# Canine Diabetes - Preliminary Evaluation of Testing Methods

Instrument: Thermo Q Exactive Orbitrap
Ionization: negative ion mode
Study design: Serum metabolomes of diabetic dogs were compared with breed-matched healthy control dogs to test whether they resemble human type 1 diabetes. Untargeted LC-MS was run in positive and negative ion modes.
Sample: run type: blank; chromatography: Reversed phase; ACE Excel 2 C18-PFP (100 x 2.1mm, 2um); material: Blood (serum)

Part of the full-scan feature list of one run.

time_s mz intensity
509 273.098 3.2e4
509 146.025 3.4e4
509 293.080 3.1e4
510 170.871 2.4e5
510 172.868 1.5e5
510 361.223 1.3e5
510 126.881 1.2e5
510 128.878 8.3e4
510 154.974 7.8e4
510 481.264 4.6e4
510 147.033 3.8e4
510 217.108 3.5e4
510 158.847 1.5e5
510 170.833 1.2e5
510 168.836 7.1e4
510 166.833 6.8e4
510 163.839 5.9e4
510 187.861 4.8e4
510 71.013 1.3e5
510 312.024 7.9e4
510 314.021 3.2e4
511 362.040 2.0e5
511 257.934 1.9e5
511 159.007 5.1e4
511 445.993 4.2e4
511 352.012 3.9e4
511 317.059 3.4e4
511 241.961 1.0e5
511 736.208 9.7e4
511 330.059 7.5e4
511 465.172 7.0e4
511 332.008 7.0e4
511 758.192 5.9e4
511 71.013 2.2e5
511 384.023 2.2e5
511 509.136 1.8e5
511 549.125 1.4e5
511 344.059 8.8e4
511 525.101 8.6e4
511 742.227 8.6e4
511 503.120 7.6e4
511 352.041 6.6e4
511 231.713 5.6e4
511 296.053 3.3e4
511 306.007 6.8e4
511 247.906 5.3e4
511 399.995 4.9e4
511 132.030 4.4e4
511 531.118 4.4e4
511 357.955 4.3e4
511 294.058 3.7e4
511 390.038 6.3e4
512 163.839 5.3e4
512 452.010 4.8e4
512 373.993 3.7e4
512 170.871 2.4e5
512 172.830 7.5e4
512 166.833 6.9e4
512 167.035 5.7e4
512 116.983 3.8e4
512 110.036 3.4e4
512 172.868 1.7e5
512 126.881 1.1e5
512 82.971 9.5e4
512 128.878 8.9e4
512 230.956 4.7e4
512 174.829 3.2e4
512 90.980 4.1e4
512 127.051 3.8e4
513 93.007 1.1e5
513 175.959 1.7e5
513 178.949 1.1e5
513 164.957 1.2e5
514 257.034 9.7e4
514 263.051 5.7e4
514 98.024 7.9e4
514 176.960 6.7e4
515 175.097 9.3e4
515 92.928 7.8e4
515 93.007 9.8e4
515 94.925 5.8e4
515 226.928 3.5e4
516 232.914 9.9e4
516 317.124 5.2e4
516 307.095 3.7e4
517 187.098 5.7e4
518 93.007 1.0e5
518 98.024 7.1e4
518 209.045 3.0e5
518 128.960 3.5e4
518 361.223 2.0e5
519 93.007 1.0e5
520 198.087 8.7e4
520 372.901 4.7e4
521 449.168 3.7e4
521 246.080 3.2e4
521 98.024 6.8e4
521 187.007 7.3e4
521 92.928 6.9e4
522 90.981 4.0e4
523 145.087 4.5e4
523 429.210 4.3e4
523 92.974 4.0e4
523 92.928 7.3e4
524 293.080 5.3e4
524 257.103 4.1e4
524 239.092 3.2e4
524 217.108 7.8e4
524 261.134 5.7e4
525 93.007 1.1e5
525 127.076 6.1e4
525 481.265 5.1e4
525 157.087 4.7e4
525 98.024 7.3e4
525 239.054 5.1e4
526 228.994 7.0e4
526 100.961 4.0e4
526 92.928 7.5e4
526 347.135 4.9e4
527 206.082 2.9e5
527 93.007 1.1e5
527 94.925 5.3e4
529 347.134 4.6e4
529 305.161 4.2e4
529 93.007 1.1e5
530 234.911 3.3e4
530 185.082 3.6e4
530 154.899 5.8e4
531 92.928 7.5e4
531 98.024 7.1e4
531 92.974 4.1e4
531 198.087 1.2e5
531 94.925 5.1e4
531 200.129 1.2e5
532 201.113 7.7e4
532 201.077 5.6e4
532 259.118 3.9e4
533 207.012 1.1e5
533 94.925 5.6e4
533 261.134 2.8e5
534 92.928 7.8e4
534 162.020 2.8e5
535 317.160 3.7e4
535 98.024 6.4e4
536 361.223 1.8e5
537 179.035 3.3e4
537 98.024 6.1e4
539 93.007 1.1e5
539 259.118 3.1e4
539 335.125 1.0e5
539 92.928 7.5e4
539 320.886 4.7e4
539 229.108 4.3e4
540 93.007 1.1e5
540 231.124 6.5e4
540 92.974 3.5e4
540 98.024 6.1e4
540 199.097 3.2e4
541 429.210 5.2e4
541 173.082 1.1e5
542 93.007 1.1e5
543 92.974 3.8e4
543 310.931 1.2e5
543 94.925 5.1e4
544 98.024 6.4e4
544 88.004 8.0e4
545 199.097 9.3e4
545 149.024 6.5e4
545 93.007 1.1e5
548 93.007 1.1e5
548 98.024 6.9e4
548 234.096 3.2e4
549 92.928 7.6e4
550 335.125 5.7e4
550 164.035 6.0e4
551 241.108 8.0e4
551 93.007 1.1e5
551 387.117 6.7e4
551 365.135 3.1e4
552 88.004 7.9e4
552 252.137 3.4e4
553 94.925 5.6e4
553 243.124 1.5e5
553 121.944 4.7e4
553 245.056 4.0e4
553 253.144 3.5e4
553 197.963 9.0e4
553 146.966 8.7e4
553 271.050 1.7e5
553 119.947 1.3e5
553 277.067 9.1e4
553 339.037 4.8e4
553 223.074 4.7e4
553 125.097 4.6e4
553 267.038 3.2e4
553 287.022 3.1e4
554 100.961 4.3e4
554 158.979 1.9e5
554 347.124 1.3e5
554 159.103 6.1e4
